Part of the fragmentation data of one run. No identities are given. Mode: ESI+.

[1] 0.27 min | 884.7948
> (201.929, 35)
> (206.056, 61)
> (223.085, 22)
> (353.090, 25)
> (366.132, 23)
> (371.082, 32)
> (374.105, 79)
> (375.102, 24)
> (541.701, 23)
> (541.877, 27)
> (543.131, 65)
> (544.136, 23)
> (544.658, 100)
> (545.166, 48)

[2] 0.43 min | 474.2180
> (85.029, 4)
> (86.097, 39)
> (87.101, 5)
> (97.027, 9)
> (127.044, 4)
> (132.102, 100)
> (133.106, 8)
> (134.109, 3)
> (138.049, 5)
> (145.049, 4)
> (163.061, 10)
> (181.069, 4)
> (224.997, 3)
> (279.047, 3)

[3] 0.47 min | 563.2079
> (130.067, 11)
> (131.068, 3)
> (132.043, 7)
> (152.057, 3)
> (157.077, 20)
> (158.061, 13)
> (159.062, 7)
> (175.087, 74)
> (176.092, 11)
> (186.054, 4)
> (203.081, 100)
> (204.084, 12)
> (221.093, 33)
> (222.093, 7)

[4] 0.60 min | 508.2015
> (91.058, 4)
> (103.052, 5)
> (120.081, 80)
> (121.031, 6)
> (121.085, 13)
> (127.037, 7)
> (138.054, 8)
> (145.049, 5)
> (149.059, 17)
> (166.087, 100)
> (167.090, 7)
> (260.712, 4)
> (280.043, 5)
> (365.105, 6)

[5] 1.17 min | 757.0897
> (136.075, 16)
> (184.072, 10)
> (204.091, 12)
> (272.077, 10)
> (322.000, 10)
> (350.171, 10)
> (365.108, 11)
> (445.928, 10)
> (566.944, 10)
> (644.008, 100)
> (644.153, 11)
> (645.004, 29)
> (729.887, 10)
> (732.747, 10)

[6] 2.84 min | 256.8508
> (84.081, 19)
> (99.045, 9)
> (102.092, 100)
> (103.096, 12)
> (121.101, 9)
> (123.117, 30)
> (127.044, 7)
> (128.108, 12)
> (145.050, 29)
> (184.095, 6)
> (184.167, 7)
> (202.108, 45)
> (203.112, 9)
> (228.122, 7)

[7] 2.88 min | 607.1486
> (129.100, 4)
> (229.082, 4)
> (279.089, 6)
> (294.864, 4)
> (300.957, 6)
> (301.072, 100)
> (302.076, 18)
> (303.068, 15)
> (304.984, 4)
> (329.067, 11)
> (329.163, 5)
> (331.059, 6)
> (387.033, 5)
> (424.903, 5)

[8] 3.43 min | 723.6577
> (110.072, 29)
> (116.071, 62)
> (136.078, 36)
> (183.150, 100)
> (211.146, 69)
> (216.141, 24)
> (241.133, 28)
> (255.108, 29)
> (272.139, 33)
> (298.177, 45)
> (370.172, 36)
> (423.225, 33)
> (458.250, 26)
> (581.360, 36)

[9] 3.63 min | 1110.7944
> (120.087, 11)
> (183.150, 26)
> (189.124, 10)
> (211.143, 12)
> (286.177, 100)
> (287.180, 38)
> (385.251, 11)
> (511.233, 9)
> (601.813, 10)
> (662.786, 10)
> (680.321, 12)
> (758.185, 11)
> (922.100, 9)
> (957.228, 10)

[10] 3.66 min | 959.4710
> (86.097, 6)
> (143.116, 5)
> (183.150, 19)
> (184.150, 4)
> (189.123, 9)
> (197.127, 3)
> (211.144, 16)
> (212.148, 5)
> (286.177, 100)
> (287.178, 25)
> (288.181, 3)
> (385.241, 8)
> (858.898, 6)
> (859.400, 3)

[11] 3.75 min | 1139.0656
> (120.084, 10)
> (129.104, 12)
> (168.067, 10)
> (183.151, 23)
> (184.155, 13)
> (211.145, 21)
> (212.150, 11)
> (233.166, 24)
> (259.084, 11)
> (261.158, 16)
> (286.177, 100)
> (287.179, 19)
> (332.199, 11)
> (833.401, 10)

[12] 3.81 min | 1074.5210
> (71.879, 6)
> (86.094, 8)
> (133.061, 10)
> (183.149, 20)
> (211.144, 19)
> (217.010, 6)
> (286.177, 100)
> (287.177, 12)
> (366.177, 8)
> (537.743, 6)
> (621.863, 6)
> (686.411, 6)
> (956.821, 6)
> (1062.942, 6)

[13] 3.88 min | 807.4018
> (159.115, 15)
> (183.151, 32)
> (185.009, 10)
> (187.106, 29)
> (189.124, 12)
> (211.145, 38)
> (286.174, 100)
> (287.177, 26)
> (302.136, 16)
> (347.116, 10)
> (428.176, 10)
> (456.187, 12)
> (654.913, 11)
> (659.270, 12)

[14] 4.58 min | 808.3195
> (110.071, 38)
> (136.076, 36)
> (169.136, 31)
> (183.116, 31)
> (183.148, 47)
> (185.166, 100)
> (211.142, 39)
> (213.159, 43)
> (226.117, 65)
> (233.128, 64)
> (252.111, 34)
> (354.176, 36)
> (453.244, 53)
> (729.399, 33)

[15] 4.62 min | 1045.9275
> (169.099, 46)
> (169.135, 49)
> (183.150, 60)
> (198.125, 48)
> (226.119, 100)
> (227.112, 49)
> (268.164, 72)
> (282.181, 56)
> (340.164, 45)
> (367.236, 67)
> (410.240, 61)
> (453.247, 73)
> (566.330, 65)
> (584.308, 64)

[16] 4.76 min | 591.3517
> (112.117, 10)
> (115.034, 11)
> (125.000, 11)
> (179.090, 11)
> (184.079, 11)
> (191.086, 18)
> (233.132, 31)
> (278.191, 100)
> (279.193, 21)
> (326.187, 11)
> (458.972, 11)
> (501.486, 11)
> (507.240, 12)
> (528.870, 11)

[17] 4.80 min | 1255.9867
> (101.075, 42)
> (183.148, 75)
> (226.120, 100)
> (261.125, 47)
> (282.179, 52)
> (340.163, 54)
> (344.193, 48)
> (367.236, 43)
> (410.240, 53)
> (566.338, 43)
> (620.329, 40)
> (718.368, 41)
> (889.545, 45)
> (924.459, 46)

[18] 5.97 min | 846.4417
> (119.085, 100)
> (120.089, 24)
> (135.081, 28)
> (136.082, 19)
> (147.067, 17)
> (173.098, 9)
> (263.133, 7)
> (281.139, 33)
> (282.142, 13)
> (410.261, 7)
> (415.209, 68)
> (416.214, 26)
> (437.193, 62)
> (438.192, 8)

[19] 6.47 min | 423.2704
> (149.009, 10)
> (211.977, 10)
> (243.027, 10)
> (268.906, 11)
> (285.087, 10)
> (308.002, 10)
> (331.146, 10)
> (331.177, 9)
> (349.171, 10)
> (355.182, 20)
> (392.130, 11)
> (406.381, 10)
> (408.029, 10)
> (423.270, 100)

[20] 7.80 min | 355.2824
> (81.069, 13)
> (95.087, 16)
> (102.949, 16)
> (109.103, 12)
> (124.081, 11)
> (129.073, 13)
> (134.112, 11)
> (167.082, 13)
> (199.111, 12)
> (217.078, 14)
> (218.089, 11)
> (219.186, 12)
> (251.132, 11)
> (355.280, 100)

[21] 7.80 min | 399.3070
> (125.060, 11)
> (131.004, 10)
> (150.967, 10)
> (158.143, 12)
> (168.068, 13)
> (171.120, 10)
> (172.098, 10)
> (223.061, 10)
> (306.967, 10)
> (317.221, 9)
> (324.230, 9)
> (341.177, 19)
> (373.229, 10)
> (399.308, 100)

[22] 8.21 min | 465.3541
> (116.069, 11)
> (124.117, 11)
> (131.091, 11)
> (132.982, 12)
> (142.957, 10)
> (176.073, 15)
> (240.092, 12)
> (242.061, 10)
> (307.173, 11)
> (336.912, 12)
> (353.227, 12)
> (361.234, 12)
> (428.242, 11)
> (465.355, 100)

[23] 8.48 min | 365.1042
> (109.101, 11)
> (125.098, 12)
> (142.988, 15)
> (143.998, 11)
> (158.105, 12)
> (158.959, 10)
> (169.046, 12)
> (183.008, 10)
> (185.136, 11)
> (192.122, 12)
> (215.056, 10)
> (229.050, 10)
> (347.097, 11)
> (365.106, 100)

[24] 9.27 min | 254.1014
> (87.046, 51)
> (88.047, 22)
> (101.059, 10)
> (103.054, 11)
> (107.088, 14)
> (112.079, 10)
> (113.086, 14)
> (117.961, 10)
> (121.106, 18)
> (137.066, 12)
> (172.098, 100)
> (174.106, 10)
> (193.099, 13)
> (238.128, 13)

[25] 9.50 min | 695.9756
> (87.046, 46)
> (89.048, 47)
> (115.075, 46)
> (117.094, 52)
> (184.891, 36)
> (200.124, 34)
> (203.131, 49)
> (226.954, 58)
> (322.211, 34)
> (341.195, 42)
> (365.105, 100)
> (399.252, 36)
> (417.241, 59)
> (533.344, 38)

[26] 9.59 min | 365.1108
> (80.956, 6)
> (82.952, 5)
> (99.082, 5)
> (135.008, 5)
> (158.077, 4)
> (171.148, 5)
> (184.895, 10)
> (203.059, 5)
> (213.098, 5)
> (213.130, 4)
> (258.148, 4)
> (305.096, 8)
> (347.101, 4)
> (365.110, 100)

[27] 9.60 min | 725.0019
> (87.046, 85)
> (135.096, 56)
> (145.088, 80)
> (146.090, 61)
> (200.124, 58)
> (203.130, 100)
> (226.958, 90)
> (261.171, 57)
> (341.202, 62)
> (365.107, 81)
> (389.342, 81)
> (417.253, 93)
> (466.938, 56)
> (721.487, 56)

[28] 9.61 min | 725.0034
> (87.046, 100)
> (117.094, 79)
> (145.091, 48)
> (203.132, 53)
> (229.146, 29)
> (233.175, 42)
> (261.172, 33)
> (284.818, 55)
> (318.161, 27)
> (319.218, 36)
> (346.781, 27)
> (365.116, 33)
> (417.259, 53)
> (686.432, 29)

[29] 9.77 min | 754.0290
> (87.046, 100)
> (88.052, 24)
> (117.097, 41)
> (133.088, 25)
> (175.139, 31)
> (200.124, 29)
> (203.136, 22)
> (204.135, 31)
> (216.928, 25)
> (261.179, 29)
> (341.197, 29)
> (365.113, 74)
> (399.237, 21)
> (475.294, 46)

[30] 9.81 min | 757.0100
> (87.046, 22)
> (184.892, 21)
> (200.127, 37)
> (203.132, 16)
> (226.961, 22)
> (365.116, 34)
> (417.254, 45)
> (475.301, 23)
> (533.354, 29)
> (704.476, 17)
> (734.508, 29)
> (735.017, 27)
> (755.479, 22)
> (757.007, 100)

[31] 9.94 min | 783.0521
> (87.046, 100)
> (88.049, 45)
> (196.129, 26)
> (200.125, 31)
> (203.133, 61)
> (229.154, 40)
> (319.223, 34)
> (341.199, 35)
> (349.272, 26)
> (365.114, 38)
> (457.290, 25)
> (475.289, 26)
> (707.460, 32)
> (763.025, 26)

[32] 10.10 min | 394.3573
> (90.978, 3)
> (134.100, 25)
> (135.104, 4)
> (158.968, 7)
> (159.091, 2)
> (172.104, 4)
> (227.036, 2)
> (322.265, 2)
> (323.269, 7)
> (335.201, 2)
> (346.252, 2)
> (379.320, 3)
> (392.220, 2)
> (394.358, 100)

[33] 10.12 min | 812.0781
> (87.046, 100)
> (117.094, 49)
> (148.948, 25)
> (200.127, 35)
> (203.131, 83)
> (226.954, 28)
> (233.182, 51)
> (261.172, 38)
> (285.822, 24)
> (341.204, 33)
> (359.218, 24)
> (475.299, 40)
> (649.421, 26)
> (707.464, 35)

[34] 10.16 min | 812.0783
> (87.046, 100)
> (115.082, 46)
> (145.091, 30)
> (146.091, 29)
> (200.127, 51)
> (203.134, 65)
> (309.180, 37)
> (319.221, 43)
> (326.843, 26)
> (341.210, 26)
> (342.203, 63)
> (374.288, 29)
> (438.799, 29)
> (649.440, 35)

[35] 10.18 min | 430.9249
> (90.980, 20)
> (109.102, 11)
> (131.985, 10)
> (148.989, 11)
> (158.968, 13)
> (169.096, 10)
> (172.105, 11)
> (177.017, 21)
> (184.894, 15)
> (255.241, 12)
> (347.104, 13)
> (365.113, 100)
> (366.118, 19)
> (429.330, 15)

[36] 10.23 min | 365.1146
> (90.981, 33)
> (135.130, 11)
> (151.088, 11)
> (159.123, 13)
> (162.927, 11)
> (163.002, 21)
> (165.063, 18)
> (184.889, 12)
> (219.127, 12)
> (247.105, 10)
> (305.092, 17)
> (363.131, 9)
> (363.321, 19)
> (365.114, 100)

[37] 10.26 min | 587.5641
> (148.983, 9)
> (158.968, 5)
> (181.947, 6)
> (206.893, 5)
> (213.854, 5)
> (216.926, 8)
> (226.957, 6)
> (281.183, 5)
> (288.166, 5)
> (315.200, 5)
> (365.110, 6)
> (389.202, 5)
> (392.318, 5)
> (587.562, 100)

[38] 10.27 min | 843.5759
> (87.049, 23)
> (107.969, 9)
> (200.131, 9)
> (203.135, 11)
> (226.965, 9)
> (255.170, 10)
> (287.195, 9)
> (341.199, 14)
> (404.779, 9)
> (429.307, 10)
> (487.347, 12)
> (649.432, 10)
> (707.497, 10)
> (843.575, 100)

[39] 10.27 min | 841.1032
> (87.047, 52)
> (117.096, 25)
> (175.142, 36)
> (200.126, 34)
> (203.133, 100)
> (226.957, 37)
> (233.181, 37)
> (258.174, 35)
> (261.180, 21)
> (341.197, 26)
> (359.211, 43)
> (365.114, 24)
> (487.338, 25)
> (765.521, 24)

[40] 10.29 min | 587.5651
> (87.047, 3)
> (90.978, 4)
> (100.115, 3)
> (132.990, 4)
> (137.137, 4)
> (158.972, 9)
> (184.897, 6)
> (184.982, 5)
> (189.062, 4)
> (216.925, 5)
> (249.144, 4)
> (365.048, 3)
> (585.482, 5)
> (587.565, 100)

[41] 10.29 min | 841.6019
> (87.048, 100)
> (88.055, 35)
> (117.096, 71)
> (139.081, 46)
> (200.127, 51)
> (203.134, 85)
> (233.184, 36)
> (234.194, 35)
> (261.178, 34)
> (341.199, 39)
> (417.256, 57)
> (533.336, 40)
> (589.366, 38)
> (765.510, 34)

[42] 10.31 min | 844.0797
> (87.048, 28)
> (99.086, 9)
> (115.080, 17)
> (145.090, 12)
> (203.137, 14)
> (211.867, 11)
> (226.960, 13)
> (231.164, 13)
> (319.218, 17)
> (453.995, 10)
> (473.289, 10)
> (476.425, 10)
> (591.392, 17)
> (844.081, 100)

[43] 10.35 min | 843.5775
> (87.044, 15)
> (120.991, 15)
> (158.968, 20)
> (159.076, 14)
> (226.955, 31)
> (244.887, 14)
> (301.953, 15)
> (310.121, 15)
> (313.207, 19)
> (324.200, 14)
> (365.116, 22)
> (487.395, 15)
> (589.372, 16)
> (843.579, 100)

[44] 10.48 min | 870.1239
> (87.047, 77)
> (101.100, 38)
> (115.083, 37)
> (145.092, 67)
> (200.127, 100)
> (203.131, 47)
> (216.931, 44)
> (226.957, 58)
> (261.182, 39)
> (319.229, 77)
> (359.213, 51)
> (365.123, 38)
> (417.259, 63)
> (591.370, 44)

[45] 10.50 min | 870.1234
> (87.047, 69)
> (117.096, 39)
> (175.137, 31)
> (200.125, 29)
> (203.134, 100)
> (226.959, 51)
> (229.149, 39)
> (255.162, 45)
> (417.254, 46)
> (591.400, 46)
> (703.473, 29)
> (707.472, 37)
> (765.507, 39)
> (823.566, 31)

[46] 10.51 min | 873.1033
> (87.046, 33)
> (158.968, 19)
> (177.118, 16)
> (183.008, 17)
> (200.125, 24)
> (203.134, 27)
> (226.961, 46)
> (229.151, 27)
> (258.172, 15)
> (262.190, 16)
> (410.068, 15)
> (708.480, 18)
> (823.587, 17)
> (873.106, 100)

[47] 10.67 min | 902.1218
> (81.075, 19)
> (87.045, 43)
> (203.133, 28)
> (226.956, 22)
> (258.168, 17)
> (340.352, 18)
> (359.214, 23)
> (399.239, 21)
> (430.388, 21)
> (430.932, 18)
> (475.301, 23)
> (649.421, 18)
> (879.638, 18)
> (902.124, 100)

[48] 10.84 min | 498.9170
> (87.046, 21)
> (89.063, 17)
> (90.979, 37)
> (135.009, 19)
> (155.075, 18)
> (158.969, 68)
> (161.024, 24)
> (184.898, 17)
> (201.015, 19)
> (226.959, 100)
> (301.184, 16)
> (335.031, 17)
> (365.117, 55)
> (497.344, 22)

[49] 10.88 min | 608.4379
> (87.053, 4)
> (90.980, 3)
> (107.970, 3)
> (115.079, 4)
> (132.994, 6)
> (135.006, 4)
> (148.990, 3)
> (163.111, 4)
> (255.061, 5)
> (331.232, 4)
> (403.354, 4)
> (605.451, 5)
> (606.435, 5)
> (608.437, 100)

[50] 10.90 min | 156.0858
> (77.051, 8)
> (86.061, 6)
> (93.093, 5)
> (96.049, 10)
> (103.073, 6)
> (104.054, 8)
> (112.079, 6)
> (127.059, 7)
> (128.065, 15)
> (129.074, 17)
> (130.068, 7)
> (154.072, 11)
> (156.086, 100)

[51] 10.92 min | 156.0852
> (104.053, 9)
> (105.056, 8)
> (127.059, 11)
> (128.066, 13)
> (128.898, 5)
> (129.071, 5)
> (130.088, 8)
> (141.057, 5)
> (145.073, 5)
> (147.173, 10)
> (156.085, 100)

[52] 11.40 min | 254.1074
> (61.897, 10)
> (83.087, 11)
> (87.047, 100)
> (88.047, 15)
> (101.063, 37)
> (102.066, 10)
> (112.074, 10)
> (130.087, 9)
> (158.082, 9)
> (172.103, 53)
> (174.104, 9)
> (185.089, 16)
> (186.117, 13)
> (212.242, 19)

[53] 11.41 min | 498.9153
> (87.047, 20)
> (90.979, 40)
> (115.080, 15)
> (132.990, 16)
> (158.968, 95)
> (159.006, 19)
> (159.081, 16)
> (159.973, 15)
> (163.003, 20)
> (172.098, 18)
> (226.956, 44)
> (365.114, 100)
> (366.133, 18)
> (455.371, 16)

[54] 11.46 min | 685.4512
> (148.989, 1)
> (163.001, 1)
> (226.960, 1)
> (300.806, 1)
> (365.114, 1)
> (496.282, 1)
> (497.282, 1)
> (552.347, 1)
> (554.346, 1)
> (609.409, 1)
> (647.811, 1)
> (665.474, 1)
> (666.478, 1)
> (685.452, 100)

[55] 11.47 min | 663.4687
> (158.963, 12)
> (226.957, 13)
> (383.146, 14)
> (439.214, 35)
> (495.277, 100)
> (496.280, 40)
> (497.280, 8)
> (551.341, 73)
> (552.342, 28)
> (607.405, 26)
> (608.409, 28)
> (609.402, 8)
> (661.457, 8)
> (663.470, 26)

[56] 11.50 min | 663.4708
> (158.969, 18)
> (288.989, 7)
> (383.152, 15)
> (439.215, 41)
> (440.218, 11)
> (495.278, 100)
> (496.281, 45)
> (497.281, 9)
> (551.340, 69)
> (552.344, 28)
> (553.352, 11)
> (607.404, 38)
> (608.406, 29)
> (663.473, 11)

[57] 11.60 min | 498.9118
> (90.980, 38)
> (135.010, 12)
> (135.084, 12)
> (148.990, 18)
> (158.968, 100)
> (161.022, 16)
> (163.000, 20)
> (204.060, 14)
> (215.110, 12)
> (226.957, 64)
> (254.112, 22)
> (255.059, 12)
> (365.114, 76)
> (446.472, 12)

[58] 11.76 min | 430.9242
> (90.980, 40)
> (122.042, 17)
> (135.007, 20)
> (158.968, 65)
> (161.021, 14)
> (177.021, 14)
> (184.000, 12)
> (226.958, 52)
> (365.114, 100)
> (365.172, 15)
> (366.121, 16)
> (387.316, 13)
> (428.319, 15)
> (429.293, 33)

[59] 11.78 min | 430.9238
> (90.980, 67)
> (137.085, 16)
> (158.968, 73)
> (159.970, 24)
> (161.022, 28)
> (213.017, 18)
> (226.959, 48)
> (249.112, 15)
> (265.963, 15)
> (287.166, 17)
> (365.114, 100)
> (429.225, 23)
> (429.289, 24)
> (429.328, 28)

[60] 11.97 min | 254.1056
> (45.913, 11)
> (87.046, 100)
> (88.047, 11)
> (89.049, 11)
> (101.062, 14)
> (112.054, 11)
> (112.075, 25)
> (126.091, 11)
> (156.824, 12)
> (172.100, 57)
> (173.111, 14)
> (184.082, 12)
> (186.121, 33)
> (194.090, 11)

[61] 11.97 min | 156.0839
> (80.052, 22)
> (90.979, 8)
> (104.049, 14)
> (128.063, 7)
> (129.071, 9)
> (130.103, 5)
> (141.086, 12)
> (154.063, 5)
> (156.084, 100)

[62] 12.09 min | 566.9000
> (90.976, 20)
> (133.994, 10)
> (158.968, 25)
> (163.003, 16)
> (174.017, 10)
> (177.018, 24)
> (194.093, 9)
> (226.955, 100)
> (267.046, 10)
> (294.950, 11)
> (313.179, 10)
> (365.122, 10)
> (533.334, 9)
> (565.345, 13)

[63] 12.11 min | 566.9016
> (107.971, 14)
> (135.005, 9)
> (158.967, 31)
> (163.007, 9)
> (165.129, 9)
> (226.957, 100)
> (255.128, 9)
> (267.052, 16)
> (284.296, 9)
> (311.306, 9)
> (335.036, 9)
> (365.121, 11)
> (401.053, 9)
> (544.358, 8)

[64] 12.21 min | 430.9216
> (90.979, 48)
> (91.980, 9)
> (92.990, 10)
> (132.989, 8)
> (135.002, 8)
> (158.967, 59)
> (161.022, 16)
> (226.958, 52)
> (227.029, 15)
> (365.111, 100)
> (366.115, 14)
> (428.343, 9)
> (429.305, 15)
> (429.334, 22)

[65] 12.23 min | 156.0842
> (64.085, 8)
> (77.039, 23)
> (86.097, 9)
> (89.083, 10)
> (98.855, 10)
> (103.055, 7)
> (115.066, 7)
> (128.066, 17)
> (129.068, 7)
> (130.068, 11)
> (143.074, 8)
> (154.073, 13)
> (154.150, 9)
> (156.085, 100)

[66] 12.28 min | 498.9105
> (90.980, 46)
> (115.075, 17)
> (145.025, 15)
> (148.985, 16)
> (158.967, 100)
> (163.000, 23)
> (177.005, 19)
> (213.016, 21)
> (215.179, 16)
> (226.957, 59)
> (365.116, 78)
> (366.121, 25)
> (366.159, 17)
> (496.392, 16)

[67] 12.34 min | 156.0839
> (80.051, 6)
> (104.052, 9)
> (112.079, 9)
> (115.058, 6)
> (128.065, 24)
> (129.070, 8)
> (142.067, 7)
> (143.078, 6)
> (153.976, 8)
> (154.065, 12)
> (154.145, 7)
> (156.084, 100)

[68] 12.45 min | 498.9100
> (87.044, 13)
> (90.978, 62)
> (148.990, 14)
> (158.968, 100)
> (160.806, 13)
> (161.022, 15)
> (162.999, 31)
> (177.019, 14)
> (184.992, 14)
> (221.009, 21)
> (226.955, 59)
> (227.031, 13)
> (230.995, 16)
> (365.113, 44)

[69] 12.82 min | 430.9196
> (90.936, 11)
> (90.979, 51)
> (158.966, 84)
> (159.973, 13)
> (161.022, 19)
> (179.113, 12)
> (213.015, 13)
> (226.953, 44)
> (305.107, 11)
> (365.108, 100)
> (365.209, 11)
> (366.111, 23)
> (428.316, 15)
> (429.301, 15)

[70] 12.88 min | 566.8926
> (90.980, 14)
> (158.966, 68)
> (161.021, 19)
> (163.002, 23)
> (213.095, 12)
> (223.016, 12)
> (226.954, 100)
> (230.991, 12)
> (235.011, 12)
> (267.055, 12)
> (310.313, 14)
> (365.108, 20)
> (365.151, 14)
> (403.017, 12)

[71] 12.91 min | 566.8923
> (90.976, 45)
> (148.987, 31)
> (158.968, 45)
> (161.023, 13)
> (163.001, 23)
> (164.012, 13)
> (177.018, 13)
> (213.013, 16)
> (226.954, 100)
> (244.948, 14)
> (267.049, 26)
> (273.143, 16)
> (359.238, 13)
> (515.305, 13)

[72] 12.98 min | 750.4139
> (226.975, 2)
> (693.365, 2)
> (694.354, 2)
> (695.350, 3)
> (709.386, 100)
> (709.555, 2)
> (710.389, 47)
> (711.387, 59)
> (711.485, 2)
> (712.391, 21)
> (713.397, 3)
> (714.376, 2)
> (748.496, 2)
> (750.418, 2)

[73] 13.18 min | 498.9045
> (90.976, 15)
> (158.967, 86)
> (159.100, 13)
> (161.021, 16)
> (162.999, 13)
> (177.012, 17)
> (213.014, 22)
> (226.953, 100)
> (227.028, 21)
> (230.999, 21)
> (251.130, 23)
> (266.135, 14)
> (361.158, 18)
> (365.111, 69)

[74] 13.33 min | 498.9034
> (90.979, 37)
> (155.091, 13)
> (158.966, 100)
> (159.000, 13)
> (161.015, 24)
> (162.998, 35)
> (177.015, 16)
> (213.015, 23)
> (225.011, 13)
> (226.955, 58)
> (293.138, 13)
> (362.937, 12)
> (365.108, 48)
> (497.336, 19)

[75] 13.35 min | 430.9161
> (87.052, 12)
> (90.978, 66)
> (158.966, 85)
> (162.997, 18)
> (177.014, 11)
> (226.953, 70)
> (227.027, 14)
> (230.990, 14)
> (236.974, 11)
> (295.149, 12)
> (365.105, 100)
> (366.112, 16)
> (429.281, 22)
> (429.312, 29)

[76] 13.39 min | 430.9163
> (90.977, 90)
> (148.987, 15)
> (158.966, 96)
> (161.020, 17)
> (163.002, 13)
> (213.013, 17)
> (216.125, 15)
> (226.953, 100)
> (230.984, 12)
> (316.182, 15)
> (365.106, 60)
> (366.119, 38)
> (429.232, 22)
> (429.288, 24)

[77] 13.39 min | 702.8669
> (49.989, 10)
> (90.977, 10)
> (90.993, 11)
> (120.995, 10)
> (158.965, 19)
> (179.069, 9)
> (226.952, 100)
> (249.086, 9)
> (270.112, 9)
> (312.992, 13)
> (361.153, 11)
> (399.242, 9)
> (429.142, 9)
> (699.983, 11)

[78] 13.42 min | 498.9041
> (90.978, 29)
> (145.103, 10)
> (158.965, 100)
> (191.030, 13)
> (211.033, 11)
> (226.953, 48)
> (227.947, 14)
> (230.987, 11)
> (254.107, 10)
> (365.107, 44)
> (366.109, 14)
> (428.343, 10)
> (496.330, 11)
> (497.345, 14)

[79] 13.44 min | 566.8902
> (90.979, 40)
> (158.965, 91)
> (158.992, 15)
> (161.018, 24)
> (162.998, 22)
> (175.955, 15)
> (177.014, 28)
> (226.954, 100)
> (230.983, 15)
> (345.202, 20)
> (365.111, 18)
> (399.297, 15)
> (500.323, 15)
> (565.336, 18)

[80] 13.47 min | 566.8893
> (52.939, 12)
> (148.980, 14)
> (158.965, 100)
> (162.995, 32)
> (177.014, 39)
> (213.016, 13)
> (226.952, 76)
> (267.046, 23)
> (282.284, 32)
> (343.216, 12)
> (344.998, 14)
> (365.110, 22)
> (373.232, 12)
> (565.219, 12)

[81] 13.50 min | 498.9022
> (90.976, 59)
> (91.983, 12)
> (158.964, 95)
> (177.017, 14)
> (213.012, 21)
> (226.899, 12)
> (226.952, 100)
> (229.013, 12)
> (266.987, 13)
> (268.112, 12)
> (359.224, 13)
> (365.107, 65)
> (366.112, 18)
> (408.794, 12)

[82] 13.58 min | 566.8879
> (90.976, 34)
> (129.987, 9)
> (158.965, 57)
> (159.030, 14)
> (159.966, 11)
> (226.953, 100)
> (227.960, 13)
> (230.992, 16)
> (267.047, 23)
> (300.208, 10)
> (311.291, 10)
> (311.923, 10)
> (365.113, 11)
> (565.354, 10)

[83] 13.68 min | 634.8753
> (90.978, 19)
> (158.964, 22)
> (164.110, 9)
> (170.027, 9)
> (187.146, 10)
> (226.952, 100)
> (254.102, 10)
> (297.986, 12)
> (343.218, 19)
> (345.194, 9)
> (365.105, 9)
> (403.027, 11)
> (478.280, 9)
> (631.411, 10)

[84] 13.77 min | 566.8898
> (90.978, 42)
> (158.965, 97)
> (161.019, 14)
> (209.076, 12)
> (226.953, 100)
> (267.041, 18)
> (270.123, 13)
> (280.999, 20)
> (313.180, 13)
> (329.173, 12)
> (365.112, 15)
> (417.033, 18)
> (432.139, 14)
> (564.383, 20)

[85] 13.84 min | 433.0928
> (90.978, 15)
> (132.993, 2)
> (135.003, 3)
> (137.094, 2)
> (138.924, 2)
> (158.965, 9)
> (162.998, 6)
> (172.097, 2)
> (177.013, 10)
> (213.013, 2)
> (226.953, 6)
> (321.141, 3)
> (365.105, 100)
> (366.109, 15)

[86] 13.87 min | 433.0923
> (90.977, 13)
> (158.964, 15)
> (161.017, 4)
> (162.998, 9)
> (169.046, 4)
> (176.947, 3)
> (177.014, 7)
> (184.891, 6)
> (226.953, 13)
> (227.029, 3)
> (267.046, 4)
> (365.106, 100)
> (366.108, 28)
> (430.320, 4)

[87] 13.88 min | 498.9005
> (87.042, 11)
> (90.978, 21)
> (107.968, 6)
> (158.965, 32)
> (172.100, 8)
> (177.013, 9)
> (186.111, 8)
> (213.013, 8)
> (226.949, 21)
> (305.075, 7)
> (343.228, 9)
> (365.105, 100)
> (366.110, 15)
> (496.324, 12)

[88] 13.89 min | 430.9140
> (90.978, 18)
> (119.085, 4)
> (158.964, 28)
> (177.013, 7)
> (202.107, 4)
> (203.052, 4)
> (226.952, 16)
> (331.157, 4)
> (347.091, 5)
> (365.105, 100)
> (366.112, 10)
> (387.243, 4)
> (429.277, 6)
> (429.323, 4)

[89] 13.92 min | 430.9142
> (90.977, 43)
> (158.965, 57)
> (163.005, 7)
> (163.024, 7)
> (177.013, 13)
> (226.950, 24)
> (262.935, 7)
> (267.049, 8)
> (346.047, 7)
> (365.106, 100)
> (366.107, 12)
> (366.154, 7)
> (429.279, 14)
> (429.312, 7)

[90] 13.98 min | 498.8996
> (90.977, 28)
> (96.090, 16)
> (149.077, 11)
> (158.963, 60)
> (209.104, 13)
> (226.952, 59)
> (250.972, 11)
> (294.942, 11)
> (335.031, 15)
> (343.993, 12)
> (365.103, 100)
> (366.105, 21)
> (366.165, 13)
> (497.387, 14)

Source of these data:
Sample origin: Homo sapiens
MS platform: maXis
Study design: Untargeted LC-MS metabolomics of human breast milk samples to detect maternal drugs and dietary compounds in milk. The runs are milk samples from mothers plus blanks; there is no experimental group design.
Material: breast milk
Method: RPLC positive mode, maXis impact HD
Study: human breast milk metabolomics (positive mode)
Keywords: breast milk, prenatal, drugs
